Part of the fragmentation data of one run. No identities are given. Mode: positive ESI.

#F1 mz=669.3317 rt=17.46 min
255.1655	69
295.3108	440
340.0560	160
385.1895	69
609.6192	71
611.4711	490
613.3795	207
623.6068	114
624.3844	194
633.2043	72
639.3838	221
650.0995	84
651.4174	253
652.3481	999

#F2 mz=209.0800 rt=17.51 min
121.1398	68
139.1366	61
141.1071	10
149.0430	661
151.1411	58
167.0782	399
181.2329	49
191.1065	999

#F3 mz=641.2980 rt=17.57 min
267.3299	84
339.9724	86
371.2728	96
427.2703	68
581.4858	103
584.1732	235
585.3026	724
596.5021	108
611.5653	61
612.6937	101
613.4175	999
623.5634	314
624.5043	375
633.0698	89

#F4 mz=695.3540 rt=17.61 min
283.1320	75
563.4044	78
581.4169	76
621.4822	65
622.5402	64
635.5291	111
637.4441	247
639.4658	120
665.0912	99
665.7949	79
673.1743	81
677.6401	539
678.5988	332
686.7505	999

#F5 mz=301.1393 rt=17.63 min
135.1695	87
149.0284	277
179.1814	92
189.1294	174
217.1083	999
227.2479	112
231.2393	100
240.2043	202
243.2020	207
245.1477	326
255.2360	105
259.3127	134
273.2385	119
283.3152	861

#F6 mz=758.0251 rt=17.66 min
184.0713	123
255.2916	237
281.1495	122
339.8546	282
429.1600	167
503.2588	73
645.5709	149
646.5402	135
669.2477	71
722.5602	999
723.6588	71
740.0482	118
740.6573	750
741.6322	356

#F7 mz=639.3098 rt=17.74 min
181.0254	41
313.1185	30
369.1809	241
377.0898	34
393.0848	38
394.0880	73
395.0898	63
433.1523	55
526.1816	124
527.1846	290
582.2432	204
583.2466	999
611.3235	192
639.3101	211

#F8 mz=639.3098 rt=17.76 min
369.1861	37
526.2225	13
527.2285	30
581.4758	13
582.3564	200
583.2756	999
611.3550	318
621.3610	20

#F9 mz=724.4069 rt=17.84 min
171.1766	194
255.2923	999
539.6575	230
637.2559	242
638.4478	293
661.4384	176
666.4606	162
672.2119	154
689.5260	483
706.7366	593
707.4888	671
708.1017	153
715.9324	489
716.5676	210

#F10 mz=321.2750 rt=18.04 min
149.0653	77
151.1072	67
153.0673	55
165.1801	53
209.1287	851
223.2260	54
237.1928	82
251.2170	52
263.2200	103
265.2838	92
275.2686	78
285.3070	91
303.2774	692
321.2786	999

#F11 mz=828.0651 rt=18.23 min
255.2893	29
309.3799	23
339.9950	388
452.6840	36
453.9875	999
635.4958	39
643.5856	18
651.4664	15
741.5853	18
759.6032	43
809.5005	25
811.0696	693
819.1288	21
819.7561	17

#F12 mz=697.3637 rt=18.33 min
323.2997	112
339.9424	48
355.2963	46
565.4336	86
569.2360	40
585.5115	30
590.8536	184
591.5402	72
611.2805	28
637.4046	277
638.4183	74
639.4147	999
652.4730	29
680.3286	292

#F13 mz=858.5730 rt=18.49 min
255.2213	287
515.3375	11
559.3340	11
587.4042	17
753.6433	11
797.6033	18
798.7036	17
841.0294	116
841.6390	999

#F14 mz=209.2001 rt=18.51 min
121.0923	50
123.0976	32
133.1483	29
135.1494	83
139.1142	90
149.0594	699
151.1182	47
153.1353	77
166.0802	20
167.0614	467
173.0442	52
181.1053	39
182.2239	113
191.0694	999

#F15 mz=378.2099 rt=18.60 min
131.0969	356
132.1625	330
336.3215	344
350.3411	477
360.2956	999

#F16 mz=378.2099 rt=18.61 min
99.0742	163
111.0992	70
113.0688	102
123.0992	84
155.0840	73
196.1236	81
248.1681	108
266.2164	66
322.3156	173
333.3061	154
343.4237	76
350.3530	74
360.3440	999
361.3418	549

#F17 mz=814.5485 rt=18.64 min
255.1855	236
515.4256	11
543.3234	12
629.5783	107
753.6339	11
754.5376	31
797.4860	999
798.4711	25
805.5142	23

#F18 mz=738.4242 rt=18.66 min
227.1531	133
309.2394	221
611.2441	44
637.5631	26
638.6971	25
675.3664	35
685.9747	64
703.6112	33
707.9816	85
708.6204	174
720.3794	89
721.5043	391
722.1141	122
730.0932	999

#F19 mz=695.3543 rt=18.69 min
227.2528	72
283.2507	66
607.2816	36
635.2868	59
637.4413	132
639.3970	96
649.6091	41
656.8423	48
659.6385	55
665.3866	99
676.6338	44
677.7399	282
678.5457	200
686.7549	999

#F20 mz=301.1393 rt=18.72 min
149.0925	316
153.0564	54
175.2112	71
189.2116	112
201.1330	57
217.1130	999
227.2639	63
231.0960	117
243.2592	105
245.1646	166
255.2803	79
273.1743	79
283.2552	639
284.2811	63

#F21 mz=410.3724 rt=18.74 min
130.0715	333
210.2173	59
288.3034	72
289.3331	142
347.2663	53
352.4120	244
353.3602	65
354.3275	85
365.3438	200
369.2380	167
374.3828	138
375.2423	73
392.2825	999
393.2997	459

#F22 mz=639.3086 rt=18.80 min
337.0221	26
338.0258	28
369.1809	129
393.0846	41
394.0881	74
395.0900	68
433.1526	30
471.1214	27
526.1819	138
527.1844	302
582.2432	213
583.2465	999
611.3237	109
639.3117	208

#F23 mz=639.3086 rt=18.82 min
369.2366	21
526.2964	15
527.2460	28
581.6497	21
582.6281	310
583.3660	999
584.0508	19
611.4138	215
621.4219	13

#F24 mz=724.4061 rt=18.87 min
475.4052	142
539.4719	150
557.3978	153
589.3657	205
638.4336	384
661.4570	306
663.0670	136
666.4998	182
689.3250	300
694.5015	169
706.5098	999
707.4130	608
711.6137	150
715.4944	242

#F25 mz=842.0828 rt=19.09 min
255.2737	16
282.3538	12
339.9781	425
422.1485	15
439.9998	12
467.2453	62
468.0851	999
486.0181	163
656.7125	22
657.7218	48
784.2429	53
819.4449	12
823.7444	57
825.0759	618

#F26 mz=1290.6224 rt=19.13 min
519.5094	660
600.7729	509
607.2424	490
654.2757	559
1135.6981	559
1148.8007	999
1213.1647	695
1227.7167	792
1232.4707	640
1240.8040	704
1244.6885	581
1246.9763	567
1253.6954	510
1269.1337	567

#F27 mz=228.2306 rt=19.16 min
129.1592	34
133.0861	17
141.1255	30
147.1814	14
170.1779	34
175.1959	389
185.9363	20
187.2270	16
192.2114	61
193.1859	789
200.2133	29
210.1842	239
211.1716	999
212.0235	14

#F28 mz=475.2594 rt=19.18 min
231.0775	11
251.0460	23
269.0932	11
289.0608	118
307.0712	169
307.1076	161
345.1231	479
363.1364	748
401.1852	584
419.1959	999
457.2461	15
475.2560	37

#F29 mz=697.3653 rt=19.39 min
323.3640	85
591.3690	79
592.4142	22
610.6183	53
611.3552	34
623.6622	17
637.4467	146
639.4058	999
640.4196	18
651.6293	24
669.5267	54
678.1362	17
679.5769	86
680.4127	127

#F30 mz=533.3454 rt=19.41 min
255.1591	179
392.2803	246
403.3325	91
421.4116	245
470.3347	117
473.3625	230
475.2824	199
476.9643	111
487.5254	163
488.4297	158
515.3688	999
516.3792	402
522.1526	102
524.7693	374

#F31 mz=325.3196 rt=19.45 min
123.0882	106
137.1627	48
151.1749	61
165.1365	66
193.2335	41
251.2555	45
267.3336	40
269.1806	72
279.2860	41
280.2385	68
284.3145	72
298.3356	999
307.2799	672
308.3178	86

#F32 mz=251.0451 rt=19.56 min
99.1372	21
113.1348	46
123.1445	216
163.1949	55
167.2035	64
175.0547	42
176.1183	25
181.2215	47
191.1830	68
193.1882	147
207.2591	27
215.2082	84
232.2026	25
233.1950	999

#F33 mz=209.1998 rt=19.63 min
99.1263	18
113.1301	17
121.1612	16
123.1389	37
139.1575	73
149.0054	855
151.1947	62
153.1182	78
163.1570	46
167.0714	461
173.1353	23
181.0840	38
182.1962	153
191.0883	999

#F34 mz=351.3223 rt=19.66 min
109.0945	80
127.0953	133
149.1429	54
151.1145	82
207.1168	54
229.1883	64
239.1941	578
277.1764	53
293.2938	58
295.2857	147
315.3636	189
333.3037	999
334.3252	83
335.3208	114

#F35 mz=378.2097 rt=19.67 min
123.1166	999
137.1318	783
178.1581	648
270.7798	564
293.3455	500
350.3387	672
360.2931	898

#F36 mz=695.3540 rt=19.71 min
171.0352	36
227.2523	44
309.3181	87
369.1792	31
594.0717	35
619.4178	36
620.4161	40
635.4913	54
639.4241	84
665.4863	39
676.3641	36
677.7061	198
678.5869	222
686.5942	999

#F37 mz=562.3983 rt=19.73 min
231.2209	70
283.2825	130
450.4631	75
475.4076	76
476.3417	115
499.3619	70
517.3419	60
527.4381	64
532.3383	58
543.5552	65
544.5087	233
545.4560	138
553.8818	999
554.5140	184

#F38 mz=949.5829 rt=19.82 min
251.0516	70
307.0901	124
363.1675	539
419.2096	491
419.8243	11
475.2812	999

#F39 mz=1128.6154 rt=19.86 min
475.1396	650
519.4285	622
520.3364	535
532.4066	727
637.6567	447
654.5355	999
687.6879	416
692.5242	413
1051.2722	400
1064.0107	452
1072.5482	603
1093.9181	429
1098.7113	499
1110.7153	691

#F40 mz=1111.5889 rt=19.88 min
147.1159	33
251.0457	251
283.2604	40
307.1082	598
313.2162	34
337.0221	76
363.1699	999
393.0849	95
419.2325	31
525.1788	209
581.2395	438
637.3042	35
655.7587	38
830.1546	33

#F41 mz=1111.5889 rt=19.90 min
251.0043	90
307.1225	84
363.1097	275
419.2264	208
475.2828	368
525.3012	35
581.3310	216
637.3423	999
638.1136	13
1055.6517	10
1094.8641	17

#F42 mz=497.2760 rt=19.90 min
123.1164	47
202.1075	41
216.1227	155
277.2617	20
284.1827	25
381.6909	21
385.1535	32
386.1575	38
388.6835	20
437.2033	20
441.2139	426
442.2176	948
468.7796	22
497.2772	999

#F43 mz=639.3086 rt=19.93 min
337.0223	28
338.0258	25
369.1809	139
393.0846	42
394.0879	75
395.0899	66
433.1524	30
471.1224	25
526.1813	135
527.1843	309
582.2431	203
583.2463	999
611.3237	117
639.3112	194

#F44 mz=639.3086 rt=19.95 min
369.2119	21
526.2573	11
527.2476	26
581.4448	15
582.5235	272
583.3140	999
611.3823	213
621.4006	11

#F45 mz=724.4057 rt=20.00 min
450.2923	161
637.4538	315
638.3710	309
639.6262	161
661.3657	564
679.3687	389
680.3379	150
688.5909	311
689.4965	477
693.9496	159
705.4796	241
706.6163	435
707.5034	999
715.8696	353

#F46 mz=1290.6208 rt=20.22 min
309.1559	618
764.6160	575
815.5848	999
878.6097	513
1006.4142	858
1007.0331	716
1025.0190	508
1148.8019	608
1168.0208	513
1184.4873	851
1227.7052	569
1259.8622	621
1272.4761	909
1273.8650	598

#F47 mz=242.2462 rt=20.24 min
95.1337	59
97.1070	47
182.2083	60
183.2284	129
185.1804	92
187.1448	108
196.2355	93
200.2247	549
224.1819	827
225.1686	999

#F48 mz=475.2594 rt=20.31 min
283.2625	12
289.0607	37
307.0714	83
307.1076	25
345.1234	230
363.1345	490
401.1855	429
419.1961	999
457.2461	23
475.2576	57

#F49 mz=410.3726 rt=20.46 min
151.1742	33
288.2952	32
289.2657	85
334.2919	33
338.4196	37
350.4015	71
354.2578	92
365.3976	62
369.2473	189
374.3765	111
375.3993	44
380.3911	34
392.3501	999
393.3276	321

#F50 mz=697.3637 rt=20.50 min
305.2769	19
309.2460	16
323.2844	140
339.9336	37
573.4573	18
597.0179	16
610.4097	95
611.3399	36
623.5172	24
637.3617	150
638.5909	115
639.3718	999
679.3580	127
680.3782	139

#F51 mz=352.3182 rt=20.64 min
95.0848	999
97.1005	197
109.1006	789
121.1006	258
123.1164	467
127.0721	286
135.1163	215
137.1320	198
142.1585	219
149.1318	181
161.1318	177
239.1969	336
317.2825	360
335.2930	903

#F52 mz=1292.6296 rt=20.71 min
502.3311	460
581.3938	479
659.3813	461
775.1003	631
854.4418	682
934.8977	460
940.3148	813
974.5869	648
1091.4595	609
1160.7413	567
1205.8698	442
1207.4504	999
1236.5836	687
1257.9377	605

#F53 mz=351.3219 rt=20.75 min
95.0613	49
109.0811	102
123.0958	90
127.0825	103
149.1598	59
151.1580	133
165.1663	46
191.2114	95
239.1920	575
293.3466	73
295.2889	145
315.2924	118
333.3005	999
351.3219	883

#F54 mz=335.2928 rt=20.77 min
95.0729	72
149.0682	77
179.2104	61
191.2116	47
195.1480	70
207.2569	72
209.1631	96
233.2616	78
237.2413	65
251.1684	74
279.2737	95
289.2625	66
299.2944	184
317.2982	999

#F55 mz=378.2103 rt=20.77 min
111.8525	496
121.1005	634
123.1161	733
124.1193	580
161.0692	465
233.7866	487
265.1787	735
295.1864	539
360.2971	999

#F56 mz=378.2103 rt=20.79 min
113.1240	99
123.1000	104
195.1295	86
220.1564	108
248.1339	70
266.2556	81
305.2216	78
318.3257	77
320.0034	102
322.1313	130
333.2681	170
350.3738	74
360.3302	999
361.3615	550

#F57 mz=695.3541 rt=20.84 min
227.2790	30
283.2726	50
361.0175	28
575.2001	37
634.3942	30
635.4979	49
637.3622	106
639.2863	64
642.8840	25
657.3301	31
677.8060	226
678.6683	122
686.5484	999
687.5980	27

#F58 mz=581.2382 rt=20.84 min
147.1165	55
189.1633	17
239.0462	67
295.1086	35
337.0227	322
338.0260	20
393.0852	478
394.0885	38
413.0536	14
469.1163	229
470.1195	26
525.1786	991
526.1820	131
581.2408	999

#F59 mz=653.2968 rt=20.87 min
313.1357	16
367.3640	12
369.2250	171
541.2723	29
595.6014	25
597.2957	999
598.3143	43
635.4725	44
636.5573	22

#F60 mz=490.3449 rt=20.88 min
97.0633	150
113.0589	134
120.0567	404
123.1162	201
195.1370	253
255.2321	137
304.0801	170
359.1379	445
360.1428	999
378.1452	141
399.2159	309
416.2037	308
433.2063	129
434.2145	610

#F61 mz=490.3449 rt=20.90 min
347.2354	96
351.3925	277
352.4033	66
378.4490	113
399.4248	65
416.3391	73
417.2626	56
433.2034	123
434.2393	544
445.2493	71
454.7240	76
455.3758	81
472.3696	660
473.3949	999

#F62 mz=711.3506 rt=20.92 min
590.9254	59
599.4811	57
610.6044	47
635.5254	86
637.4775	93
648.4070	56
651.4475	106
653.2902	999
654.3444	92
655.3493	77
676.2665	111
693.5356	324
694.4907	174
702.7313	193

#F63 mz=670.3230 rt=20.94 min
255.2695	207
340.0260	91
557.5056	104
558.5188	97
597.3959	63
607.6125	96
612.5504	274
613.5861	156
614.3770	808
625.4987	154
640.4752	171
652.5330	461
653.4390	999
662.0311	140

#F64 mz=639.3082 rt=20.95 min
337.0222	27
338.0256	28
369.1810	146
393.0846	41
394.0881	78
395.0900	66
433.1523	29
471.1220	28
526.1813	144
527.1843	306
582.2432	209
583.2464	999
611.3237	114
639.3110	201

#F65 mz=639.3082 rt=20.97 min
369.1975	20
526.2579	14
527.2176	32
581.5490	22
582.5223	306
583.2971	999
583.9816	27
594.5392	11
611.3738	212
621.4371	12

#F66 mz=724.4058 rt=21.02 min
539.4497	239
594.3846	188
637.3369	701
638.4783	822
648.6425	316
661.4865	862
664.3965	381
666.5735	300
678.7538	257
692.5929	214
705.6522	192
706.6752	765
707.5198	999
715.5767	559

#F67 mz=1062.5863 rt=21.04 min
283.2869	477
309.2708	25
331.2297	26
437.2925	28
525.2563	27
763.5320	43
777.4201	36
806.0239	24
957.9118	26
977.8253	27
1001.9758	34
1002.8320	110
1045.6920	999
1046.4688	49

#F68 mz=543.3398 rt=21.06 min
427.4197	131
441.4287	166
455.5097	180
480.4817	168
483.3834	195
485.4197	245
487.4473	176
507.4299	157
511.6584	185
525.4625	999
526.3876	840
531.7631	296
534.5005	751
535.4887	178

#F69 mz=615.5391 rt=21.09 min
140.1234	32
364.2803	34
390.4435	10
460.4501	65
476.4932	381
477.4819	16
486.5207	12
502.4753	124
503.4630	999
504.4332	45
597.5446	22
598.4493	17
606.9554	25

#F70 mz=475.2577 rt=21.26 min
269.0938	10
289.0610	21
307.0717	50
345.1234	150
363.1344	395
363.2731	33
401.1857	327
419.1966	999
457.2467	16
475.2519	74

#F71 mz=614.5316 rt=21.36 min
140.1404	46
363.3360	25
389.2884	10
460.3978	117
475.4172	315
476.4078	44
502.4308	999
503.3937	150
542.4713	16
596.5220	14
597.4351	21
599.4851	32

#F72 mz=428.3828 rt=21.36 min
267.2656	41
309.2771	999
325.3261	112
334.8736	35
372.2231	214
428.3839	487

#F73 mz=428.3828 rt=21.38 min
309.3389	891
319.0364	117
325.3852	167
341.0509	312
347.3545	92
354.3478	78
365.3214	608
371.1953	94
372.3115	252
382.3336	120
383.3385	748
393.3280	320
410.3362	614
411.2994	999

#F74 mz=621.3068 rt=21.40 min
309.2572	13
353.1970	30
395.1860	11
396.3533	35
415.2300	8
507.4383	17
508.4622	135
509.4427	39
565.2985	385
566.2794	68
603.5343	19
612.2229	23
613.1504	15
621.3110	999

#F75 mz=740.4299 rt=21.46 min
269.3303	73
281.2695	62
371.2443	613
636.7205	123
659.4564	295
680.6759	73
693.6268	67
695.5591	112
704.5589	69
705.5898	103
723.3528	999
724.1325	71
731.5513	350
732.2419	310

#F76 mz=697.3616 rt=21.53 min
340.0679	99
565.4083	181
567.2847	86
593.5590	78
610.5712	359
637.3130	621
638.4794	150
639.3955	999
640.4272	76
652.6235	119
678.7193	115
679.6823	472
680.5001	587
689.1093	92

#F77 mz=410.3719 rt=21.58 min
337.2914	56
350.3129	76
352.3313	644
354.2655	82
355.0786	53
364.3133	53
365.3314	88
369.2443	183
374.3169	116
375.2520	45
391.3174	43
392.3346	999
393.3145	475
395.1553	51

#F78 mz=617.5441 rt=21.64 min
299.2385	98
461.4808	56
462.5481	62
463.4978	57
476.4411	85
477.4657	318
478.5318	220
502.6589	61
503.5477	336
504.4760	999
505.4697	818
581.4160	464
599.5472	72
602.6500	46

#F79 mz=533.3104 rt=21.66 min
309.3564	127
378.3381	19
392.0374	21
420.4442	39
421.3955	114
473.4156	36
475.4038	51
487.4577	20
497.4071	426
498.4173	26
514.8210	39
515.4898	212
516.5034	50
524.9337	999

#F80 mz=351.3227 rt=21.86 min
109.1064	107
127.1437	179
191.1343	117
229.1745	85
239.1924	748
240.1775	87
267.2822	69
291.1142	46
295.2312	104
315.2947	140
319.2980	48
333.3080	999
334.2654	68
335.2992	879

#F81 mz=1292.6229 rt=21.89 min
340.1367	137
353.2391	140
626.7860	88
869.3033	128
933.7741	255
961.8714	229
974.8915	999
1051.3883	175
1122.6473	130
1202.8134	184
1206.4246	149
1257.0757	349
1264.8710	98
1275.1936	279

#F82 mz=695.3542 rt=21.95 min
283.2559	86
284.3008	58
307.1378	90
329.0728	72
416.8393	58
461.3595	93
583.4252	126
620.0240	71
637.0922	79
639.4572	210
649.4990	67
677.5878	165
678.6138	612
686.7486	999

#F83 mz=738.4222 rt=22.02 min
283.2347	263
284.2433	57
307.3718	233
637.0515	72
639.4580	41
664.3241	43
675.4984	63
680.4307	62
693.4893	80
703.5645	61
708.4728	41
720.6024	241
721.5185	999
729.9561	198

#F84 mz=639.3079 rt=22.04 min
337.0226	26
338.0250	27
369.1806	57
393.0851	39
394.0880	70
395.0898	65
470.1190	25
471.1214	25
526.1814	144
527.1839	299
582.2432	222
583.2460	999
611.3233	45
639.3101	183

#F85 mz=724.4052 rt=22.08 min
291.1787	119
309.2706	131
474.4643	118
615.3459	133
638.1882	519
661.4752	320
664.9843	203
666.4963	231
688.5126	155
689.4812	372
706.6531	999
707.6107	596
715.4103	391
716.1625	207

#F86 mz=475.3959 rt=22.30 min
209.1656	23
321.3363	125
363.2889	430
364.2581	91
401.2442	28
403.4139	33
419.2224	999
419.9326	32
457.3815	63
458.4485	14
460.4484	88
461.3789	14

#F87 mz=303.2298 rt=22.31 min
135.0580	34
149.0925	59
173.2013	25
177.2141	57
187.1520	21
191.1260	164
201.1177	999
201.8199	21
205.1803	44
217.1432	38
219.1447	167
233.1495	77
247.1650	28
285.1921	295

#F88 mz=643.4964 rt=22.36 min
140.1064	65
377.2517	85
378.2578	85
379.2609	28
445.3139	126
446.3170	237
475.3109	25
476.3154	45
489.3758	127
490.3826	178
502.3789	34
531.3748	80
532.3803	999
558.4415	149

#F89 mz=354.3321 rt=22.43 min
97.1120	57
109.0663	47
111.0950	51
151.1205	48
152.1266	38
194.2020	65
255.3041	35
267.2174	33
301.2901	56
318.3370	77
319.3122	353
326.2900	138
336.3349	528
337.3264	999

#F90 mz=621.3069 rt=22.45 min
309.2841	17
322.3330	19
353.1929	98
415.1967	21
508.4747	32
509.3379	23
563.4324	18
565.2606	999
566.2583	269
602.5952	15
603.4791	56
604.3843	22
612.1956	22
613.1615	16

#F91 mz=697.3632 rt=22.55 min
323.3185	625
340.1009	125
599.5403	150
610.4929	448
611.3997	71
637.4184	962
638.5150	208
639.4484	834
641.4367	93
662.4313	140
678.5660	73
679.6880	763
680.5367	999
685.9245	101

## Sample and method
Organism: Homo sapiens
Instrument: LTQ Orbitrap Velos
Study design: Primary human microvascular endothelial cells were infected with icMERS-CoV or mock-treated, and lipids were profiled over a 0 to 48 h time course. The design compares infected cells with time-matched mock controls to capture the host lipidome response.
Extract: MPLEx chloroform phase (lipids)
Method: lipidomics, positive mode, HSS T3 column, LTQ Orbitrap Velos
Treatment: icMERS-CoV infection
Time: 48 h
Material: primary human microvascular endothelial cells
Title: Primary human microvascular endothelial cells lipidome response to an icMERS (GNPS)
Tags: omics, lipidomics, MERS-CoV
Repository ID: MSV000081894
